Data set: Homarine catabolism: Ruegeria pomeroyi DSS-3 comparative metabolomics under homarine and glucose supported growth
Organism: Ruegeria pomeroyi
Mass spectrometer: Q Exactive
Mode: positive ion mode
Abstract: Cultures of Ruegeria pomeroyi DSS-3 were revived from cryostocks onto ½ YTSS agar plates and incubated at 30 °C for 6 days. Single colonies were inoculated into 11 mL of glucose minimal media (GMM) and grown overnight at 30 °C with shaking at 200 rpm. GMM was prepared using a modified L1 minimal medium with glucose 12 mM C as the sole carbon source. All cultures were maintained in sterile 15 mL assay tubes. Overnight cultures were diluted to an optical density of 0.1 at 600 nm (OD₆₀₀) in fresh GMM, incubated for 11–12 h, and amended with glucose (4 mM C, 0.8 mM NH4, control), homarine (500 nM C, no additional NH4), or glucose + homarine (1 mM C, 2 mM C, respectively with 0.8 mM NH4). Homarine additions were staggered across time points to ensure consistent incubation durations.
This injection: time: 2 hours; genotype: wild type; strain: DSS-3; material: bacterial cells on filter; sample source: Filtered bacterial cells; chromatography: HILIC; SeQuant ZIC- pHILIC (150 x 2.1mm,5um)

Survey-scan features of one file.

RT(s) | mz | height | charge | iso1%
797 | 85.0766 | 1.6e5 | - | -
797 | 89.0715 | 1.6e5 | - | -
797 | 156.9906 | 1.5e5 | - | -
797 | 87.0558 | 1.5e5 | - | -
797 | 111.0920 | 1.5e5 | - | -
797 | 117.0661 | 1.4e5 | - | -
797 | 126.1027 | 1.4e5 | - | -
797 | 102.0666 | 1.3e5 | - | -
797 | 127.0867 | 8.6e4 | - | -
797 | 76.0763 | 8.1e4 | - | -
797 | 115.0869 | 8.0e4 | - | -
797 | 100.0873 | 8.0e4 | - | -
797 | 176.1393 | 8.0e4 | - | -
797 | 131.0816 | 6.6e4 | - | -
797 | 126.0664 | 6.1e4 | - | -
797 | 129.1024 | 5.8e4 | - | -
797 | 128.0819 | 5.1e4 | - | -
797 | 114.0664 | 4.5e4 | - | -
797 | 145.0971 | 4.3e4 | - | -
797 | 99.0921 | 3.9e4 | - | -
797 | 100.0509 | 3.6e4 | - | -
797 | 88.0511 | 3.5e4 | - | -
797 | 89.0351 | 3.2e4 | - | -
797 | 156.0768 | 3.1e4 | - | -
797 | 117.1138 | 3.0e4 | - | -
797 | 132.0768 | 2.7e4 | - | -
797 | 115.0505 | 2.5e4 | - | -
797 | 119.0829 | 2.4e4 | - | -
797 | 130.0612 | 2.2e4 | - | -
797 | 150.1026 | 2.1e4 | - | -
798 | 100.0761 | 1.1e5 | - | -
798 | 70.0658 | 9.3e4 | - | -
798 | 120.0558 | 4.1e4 | - | -
798 | 197.1223 | 3.5e4 | - | -
798 | 198.1853 | 3.3e4 | - | -
798 | 86.0970 | 2.7e4 | - | -
798 | 286.2487 | 2.5e4 | - | -
798 | 584.0881 | 1.9e4 | - | -
799 | 72.0815 | 1.5e5 | - | -
799 | 112.0621 | 1.3e5 | - | -
799 | 96.0449 | 6.4e4 | - | -
799 | 96.0561 | 5.0e4 | - | -
799 | 140.9590 | 4.5e4 | - | -
799 | 236.0718 | 4.4e4 | - | -
799 | 212.0740 | 4.2e4 | - | -
799 | 366.0965 | 3.8e4 | - | -
799 | 107.0607 | 3.0e4 | - | -
799 | 277.0977 | 2.5e4 | - | -
799 | 226.0531 | 2.3e4 | - | -
799 | 388.0781 | 1.8e4 | - | -
799 | 97.0513 | 1.7e4 | - | -
799 | 218.8955 | 1.7e4 | - | -
800 | 144.9274 | 1.4e5 | - | -
800 | 78.9563 | 5.4e4 | - | -
800 | 299.9427 | 4.5e4 | - | -
800 | 252.0455 | 3.2e4 | - | -
800 | 111.0668 | 2.7e4 | - | -
800 | 259.1474 | 1.9e4 | - | -
800 | 326.1080 | 1.7e4 | - | -
801 | 62.9825 | 1.4e5 | - | -
801 | 122.0065 | 8.6e4 | - | -
801 | 198.9496 | 2.6e4 | - | -
801 | 60.0670 | 1.6e4 | - | -
802 | 168.9460 | 4.1e4 | - | -
802 | 315.9202 | 2.8e4 | - | -
802 | 280.8995 | 1.8e4 | - | -
804 | 300.8850 | 3.6e4 | - | -
804 | 291.1297 | 3.5e4 | - | -
804 | 298.9091 | 3.0e4 | - | -
804 | 106.0529 | 2.4e4 | - | -
804 | 240.9182 | 2.3e4 | - | -
804 | 268.8932 | 2.1e4 | - | -
804 | 161.9988 | 1.7e4 | - | -
804 | 80.9484 | 1.6e4 | - | -
805 | 278.9030 | 7.5e4 | - | -
806 | 186.9440 | 5.6e4 | - | -
806 | 278.9949 | 3.7e4 | - | -
806 | 234.9177 | 3.4e4 | - | -
806 | 399.8907 | 2.0e4 | - | -
806 | 258.9163 | 1.8e4 | - | -
807 | 162.9290 | 4.6e4 | - | -
809 | 166.0645 | 1.3e5 | - | -
809 | 167.0128 | 2.2e4 | - | -
809 | 160.9014 | 2.1e4 | - | -
810 | 165.0672 | 9.3e4 | - | -
811 | 202.9220 | 5.0e4 | - | -
812 | 157.0285 | 4.4e4 | - | -
813 | 391.0322 | 1.3e5 | 1 | 15
813 | 413.0142 | 5.7e4 | - | -
813 | 163.0328 | 4.1e4 | - | -
813 | 157.0419 | 4.0e4 | - | -
813 | 469.0098 | 3.8e4 | - | -
813 | 364.0651 | 2.8e4 | - | -
813 | 151.0353 | 2.7e4 | - | -
813 | 368.0533 | 2.6e4 | - | -
813 | 82.0144 | 2.0e4 | - | -
814 | 203.9557 | 5.3e4 | - | -
814 | 136.9498 | 2.2e4 | - | -
814 | 490.9919 | 1.7e4 | - | -
815 | 60.0582 | 1.7e5 | - | -
815 | 120.9725 | 5.6e4 | - | -
816 | 140.0212 | 3.6e4 | - | -
816 | 447.0276 | 2.9e4 | - | -
816 | 143.0108 | 1.8e4 | - | -
818 | 60.0672 | 2.2e4 | - | -
818 | 140.0369 | 1.7e4 | - | -
819 | 283.0188 | 1.0e5 | - | -
819 | 299.0849 | 5.8e4 | - | -
819 | 278.0635 | 5.1e4 | - | -
819 | 420.3316 | 1.7e4 | - | -
820 | 217.9697 | 6.4e4 | - | -
820 | 127.0391 | 4.1e4 | - | -
820 | 225.0158 | 3.9e4 | - | -
820 | 360.9961 | 3.3e4 | - | -
820 | 321.0670 | 2.0e4 | - | -
820 | 382.9780 | 1.7e4 | - | -
821 | 98.9846 | 3.4e4 | - | -
821 | 305.0007 | 2.8e4 | - | -
821 | 243.0265 | 2.4e4 | - | -
822 | 197.0085 | 3.7e4 | - | -
822 | 261.0370 | 3.3e4 | - | -
822 | 60.0672 | 2.6e4 | - | -
822 | 164.9300 | 1.8e4 | - | -
823 | 124.0413 | 7.2e4 | - | -
825 | 263.0874 | 3.4e4 | - | -
825 | 551.9535 | 2.6e4 | 1 | 35
826 | 220.9254 | 2.8e4 | - | -
826 | 140.0372 | 1.9e4 | - | -
827 | 141.0509 | 1.3e5 | - | -
827 | 508.0032 | 6.7e4 | - | -
827 | 529.9706 | 4.0e4 | 1 | 32
827 | 96.9577 | 3.5e4 | - | -
829 | 165.0707 | 3.4e4 | - | -
829 | 422.0357 | 2.5e4 | - | -
830 | 570.9989 | 7.6e4 | - | -
830 | 142.9481 | 3.4e4 | - | -
831 | 744.0826 | 5.0e4 | - | -
831 | 143.0484 | 2.3e4 | - | -
832 | 86.0606 | 9.6e4 | - | -
832 | 124.0414 | 7.0e4 | - | -
832 | 340.0807 | 4.4e4 | - | -
832 | 160.0353 | 2.8e4 | - | -
833 | 223.9449 | 3.9e4 | - | -
833 | 239.9229 | 2.6e4 | - | -
833 | 572.0008 | 2.4e4 | - | -
833 | 379.8988 | 1.8e4 | - | -
834 | 164.9205 | 1.8e5 | - | -
834 | 180.8944 | 5.7e4 | - | -
834 | 157.0738 | 2.5e4 | - | -
834 | 204.9130 | 2.0e4 | - | -
835 | 308.0908 | 1.1e5 | 1 | 11
835 | 224.9790 | 6.8e4 | 1 | 14
835 | 382.8369 | 4.5e4 | - | -
835 | 240.9569 | 3.9e4 | - | -
835 | 284.8697 | 3.0e4 | - | -
835 | 290.0981 | 1.7e4 | - | -
835 | 262.8878 | 1.8e5 | - | -
835 | 183.9651 | 1.2e5 | - | -
835 | 278.8617 | 6.2e4 | - | -
835 | 158.9125 | 5.1e4 | - | -
835 | 220.9158 | 4.0e4 | - | -
835 | 322.9464 | 3.7e4 | - | -
835 | 270.1480 | 2.8e4 | - | -
835 | 340.8650 | 2.4e4 | - | -
835 | 317.0979 | 2.1e4 | - | -
835 | 108.0572 | 1.7e4 | - | -
835 | 303.9018 | 1.7e4 | - | -
837 | 229.1991 | 3.6e4 | - | -
837 | 338.9238 | 3.5e4 | - | -
837 | 240.1423 | 2.6e4 | - | -
837 | 417.8460 | 2.4e4 | - | -
837 | 412.8907 | 2.0e4 | - | -
837 | 240.9059 | 2.0e4 | - | -
837 | 176.9615 | 2.0e4 | - | -
837 | 264.8837 | 1.8e4 | - | -
837 | 297.8972 | 1.7e4 | - | -
837 | 398.8109 | 1.7e4 | - | -
838 | 60.0582 | 1.7e5 | - | -
838 | 257.9324 | 8.1e4 | - | -
838 | 60.0673 | 3.3e4 | - | -
838 | 470.8809 | 2.7e4 | - | -
838 | 401.8689 | 2.2e4 | - | -
838 | 492.3235 | 2.1e4 | - | -
838 | 377.8816 | 2.3e4 | - | -
839 | 396.9137 | 3.3e4 | - | -
839 | 372.9263 | 3.1e4 | - | -
839 | 128.0707 | 2.5e4 | - | -
840 | 141.1134 | 9.9e4 | - | -
840 | 486.8584 | 2.0e4 | - | -
840 | 213.0845 | 2.0e4 | - | -
840 | 262.0921 | 1.8e4 | - | -
842 | 602.9139 | 2.3e4 | - | -
842 | 299.0848 | 2.2e4 | - | -
842 | 700.8679 | 1.7e4 | - | -
842 | 585.8744 | 1.7e4 | - | -
842 | 191.1025 | 1.7e5 | - | -
842 | 215.0809 | 1.3e5 | - | -
842 | 487.9203 | 2.7e4 | - | -
842 | 717.9077 | 2.2e4 | - | -
842 | 186.9558 | 1.8e4 | - | -
842 | 183.1016 | 1.6e4 | - | -
843 | 259.0922 | 5.8e4 | - | -
843 | 224.0996 | 1.7e4 | - | -
844 | 669.0789 | 7.3e4 | 1 | 30
844 | 60.0673 | 3.4e4 | - | -
844 | 84.0580 | 2.4e4 | - | -
845 | 60.0581 | 1.9e5 | - | -
845 | 95.0245 | 9.2e4 | - | -
845 | 122.5473 | 3.0e4 | - | -
846 | 674.0729 | 2.8e4 | 1 | 32
847 | 211.1693 | 2.0e4 | - | -
848 | 80.0501 | 1.1e5 | - | -
848 | 711.1265 | 8.4e4 | 1 | 24
848 | 177.0450 | 3.2e4 | - | -
848 | 767.0461 | 2.3e4 | - | -
848 | 160.0185 | 1.7e4 | - | -
849 | 317.9909 | 6.6e4 | - | -
849 | 179.0096 | 6.3e4 | - | -
849 | 881.4864 | 4.5e4 | 1 | 38
849 | 596.9961 | 2.6e4 | - | -
849 | 278.0116 | 2.0e4 | - | -
849 | 254.9727 | 1.9e4 | - | -
850 | 712.9527 | 4.3e4 | - | -
850 | 345.9888 | 3.5e4 | - | -
850 | 765.9944 | 2.3e4 | - | -
850 | 164.1363 | 1.8e4 | - | -
850 | 215.0874 | 1.7e4 | - | -
850 | 627.9395 | 1.6e4 | - | -
851 | 232.9908 | 9.4e4 | - | -
851 | 116.0014 | 7.0e4 | - | -
851 | 276.9643 | 6.8e4 | 1 | 20
851 | 481.9031 | 5.2e4 | - | -
851 | 364.0132 | 4.9e4 | - | -
851 | 235.9505 | 4.2e4 | - | -
851 | 766.4923 | 3.8e4 | 1 | 42
851 | 577.9732 | 3.6e4 | - | -
852 | 575.9767 | 1.5e5 | - | -
852 | 465.9254 | 9.9e4 | 1 | 18
852 | 460.9823 | 8.8e4 | - | -
852 | 292.9418 | 8.7e4 | - | -
852 | 391.9580 | 8.6e4 | - | -
852 | 249.0199 | 7.1e4 | - | -
852 | 366.9091 | 6.4e4 | - | -
852 | 482.9648 | 6.3e4 | - | -
852 | 134.0272 | 6.1e4 | - | -
852 | 880.4873 | 5.6e4 | - | -
852 | 221.0076 | 4.0e4 | - | -
852 | 596.8972 | 3.9e4 | - | -
852 | 580.9187 | 3.6e4 | - | -
852 | 245.0248 | 3.6e4 | - | -
852 | 262.0341 | 3.3e4 | - | -
852 | 236.9852 | 2.8e4 | - | -
852 | 350.9317 | 2.8e4 | - | -
852 | 393.9549 | 2.1e4 | - | -
852 | 144.1383 | 2.0e4 | - | -
852 | 188.1281 | 1.8e4 | - | -
852 | 180.1019 | 1.7e4 | - | -
852 | 95.0443 | 1.6e4 | - | -
853 | 365.0105 | 1.7e5 | - | -
853 | 333.9684 | 7.7e4 | - | -
853 | 597.9588 | 6.1e4 | - | -
853 | 134.0247 | 6.0e4 | - | -
853 | 339.3451 | 5.3e4 | - | -
853 | 650.4999 | 4.1e4 | - | -
853 | 695.9133 | 3.6e4 | - | -
853 | 307.0832 | 3.4e4 | - | -
853 | 651.4989 | 3.4e4 | - | -
853 | 187.0002 | 2.7e4 | - | -
853 | 93.0407 | 2.6e4 | - | -
853 | 535.5065 | 2.5e4 | 1 | 41
853 | 690.9716 | 2.4e4 | - | -
853 | 462.9794 | 2.2e4 | - | -
853 | 336.3258 | 2.1e4 | - | -
853 | 232.9986 | 1.9e4 | - | -
853 | 231.9938 | 1.8e4 | - | -
853 | 234.1852 | 1.8e4 | - | -
853 | 203.9980 | 1.7e4 | - | -
854 | 218.9746 | 8.2e4 | - | -
854 | 138.0913 | 8.1e4 | - | -
854 | 367.9708 | 7.6e4 | - | -
854 | 765.4940 | 5.5e4 | - | -
854 | 250.9877 | 5.1e4 | - | -
854 | 153.9570 | 4.3e4 | - | -
854 | 210.0583 | 3.6e4 | - | -
854 | 256.2634 | 2.7e4 | - | -
854 | 711.8906 | 2.6e4 | - | -
854 | 310.9525 | 2.4e4 | - | -
854 | 294.9748 | 2.3e4 | - | -
854 | 582.9160 | 1.7e4 | - | -
854 | 599.9550 | 1.7e4 | - | -
854 | 404.0251 | 1.7e4 | - | -
854 | 226.7746 | 1.7e4 | - | -
855 | 407.9355 | 4.1e4 | - | -
855 | 246.0209 | 3.8e4 | - | -
855 | 278.9615 | 1.8e4 | - | -
855 | 392.9587 | 1.7e4 | - | -
857 | 202.9971 | 1.0e5 | - | -
857 | 304.1615 | 2.3e4 | - | -
858 | 204.9945 | 1.7e4 | - | -
859 | 141.0004 | 8.1e4 | - | -
859 | 120.0907 | 2.0e4 | - | -
859 | 276.1554 | 1.8e4 | - | -
860 | 248.0764 | 8.5e4 | - | -
861 | 278.0869 | 5.5e4 | - | -
861 | 211.0050 | 1.8e4 | - | -
862 | 827.9455 | 3.2e4 | - | -
862 | 138.0549 | 1.9e4 | - | -
863 | 601.8516 | 1.7e4 | - | -
864 | 717.9076 | 1.7e4 | - | -
865 | 215.0809 | 1.3e5 | - | -
865 | 470.8809 | 2.9e4 | - | -
865 | 372.9263 | 2.9e4 | - | -
865 | 176.9615 | 2.4e4 | - | -
865 | 602.9140 | 2.2e4 | - | -
865 | 486.8577 | 1.8e4 | - | -
866 | 396.9137 | 3.3e4 | - | -
866 | 487.9202 | 2.8e4 | - | -
867 | 257.9324 | 8.1e4 | - | -
867 | 168.9896 | 5.0e4 | - | -
867 | 401.8690 | 2.7e4 | - | -
867 | 240.9059 | 2.4e4 | - | -
867 | 412.8907 | 2.2e4 | - | -
867 | 475.8364 | 1.9e4 | - | -
868 | 190.9716 | 3.9e4 | - | -
868 | 377.8817 | 2.1e4 | - | -
868 | 186.0162 | 1.9e4 | - | -
869 | 262.8878 | 1.5e5 | - | -
869 | 322.9463 | 4.3e4 | - | -
869 | 198.1489 | 3.0e4 | - | -
869 | 268.9493 | 2.7e4 | - | -
869 | 246.9669 | 2.6e4 | - | -
869 | 417.8459 | 2.1e4 | - | -
869 | 297.8973 | 2.0e4 | - | -
869 | 212.9535 | 1.7e4 | - | -
869 | 243.2067 | 1.7e4 | - | -
870 | 183.9651 | 1.0e5 | - | -
870 | 278.8617 | 6.5e4 | - | -
870 | 158.9125 | 5.7e4 | - | -
870 | 338.9239 | 4.1e4 | - | -
870 | 382.8369 | 3.3e4 | - | -
870 | 356.0756 | 2.4e4 | - | -
870 | 398.8111 | 2.0e4 | - | -
870 | 303.9018 | 1.9e4 | - | -
870 | 264.8837 | 1.8e4 | - | -
871 | 147.0764 | 3.5e4 | - | -
872 | 85.0766 | 5.2e4 | - | -
873 | 308.0909 | 7.2e4 | 1 | 11
873 | 220.9158 | 3.9e4 | - | -
873 | 270.1480 | 3.3e4 | - | -
873 | 340.8650 | 2.2e4 | - | -
874 | 297.0566 | 3.6e4 | - | -
874 | 92.0711 | 2.0e4 | - | -
874 | 225.9799 | 1.6e4 | - | -
875 | 215.0162 | 2.9e4 | - | -
875 | 300.8435 | 1.8e4 | - | -
875 | 318.8927 | 1.6e4 | - | -
878 | 281.9831 | 2.1e4 | - | -
878 | 319.8788 | 2.1e4 | - | -
878 | 266.0056 | 1.8e4 | - | -
879 | 180.8944 | 5.8e4 | - | -
879 | 240.9569 | 5.6e4 | - | -
881 | 223.9449 | 5.5e4 | - | -
881 | 284.8696 | 2.9e4 | - | -
882 | 88.0762 | 1.1e5 | - | -
883 | 164.9205 | 1.9e5 | - | -
883 | 224.9790 | 9.2e4 | - | -
883 | 220.8870 | 1.7e4 | - | -
884 | 105.0743 | 4.1e4 | - | -
890 | 239.9229 | 4.1e4 | - | -
890 | 261.1209 | 2.7e4 | - | -
890 | 222.9110 | 2.4e4 | - | -
894 | 204.9130 | 3.5e4 | - | -
900 | 306.0754 | 2.5e4 | - | -
900 | 444.0315 | 1.8e4 | - | -
900 | 338.8855 | 1.8e4 | - | -
903 | 112.0621 | 3.9e4 | - | -
904 | 201.1022 | 2.1e4 | - | -
904 | 250.1778 | 1.9e4 | - | -
905 | 150.0914 | 1.7e4 | - | -
907 | 250.0509 | 1.9e4 | - | -
907 | 259.1474 | 1.8e4 | - | -
908 | 216.0953 | 1.8e4 | - | -
909 | 91.0547 | 3.0e4 | - | -
909 | 63.0641 | 2.5e4 | - | -
910 | 72.0451 | 1.8e4 | - | -
913 | 464.0812 | 1.7e4 | - | -
915 | 164.1262 | 8.5e4 | - | -
916 | 61.0422 | 1.7e4 | - | -
918 | 234.0770 | 6.9e4 | - | -
921 | 379.8990 | 2.2e4 | - | -
923 | 62.9825 | 1.1e5 | - | -
925 | 132.1020 | 1.8e4 | - | -
925 | 201.9726 | 1.7e4 | - | -
927 | 142.9481 | 4.7e4 | - | -
928 | 299.9426 | 2.9e4 | - | -
928 | 268.8933 | 2.3e4 | - | -
929 | 84.9118 | 1.8e4 | - | -
930 | 75.1004 | 7.2e4 | - | -
930 | 150.1125 | 3.0e4 | - | -
930 | 420.3317 | 1.8e4 | - | -
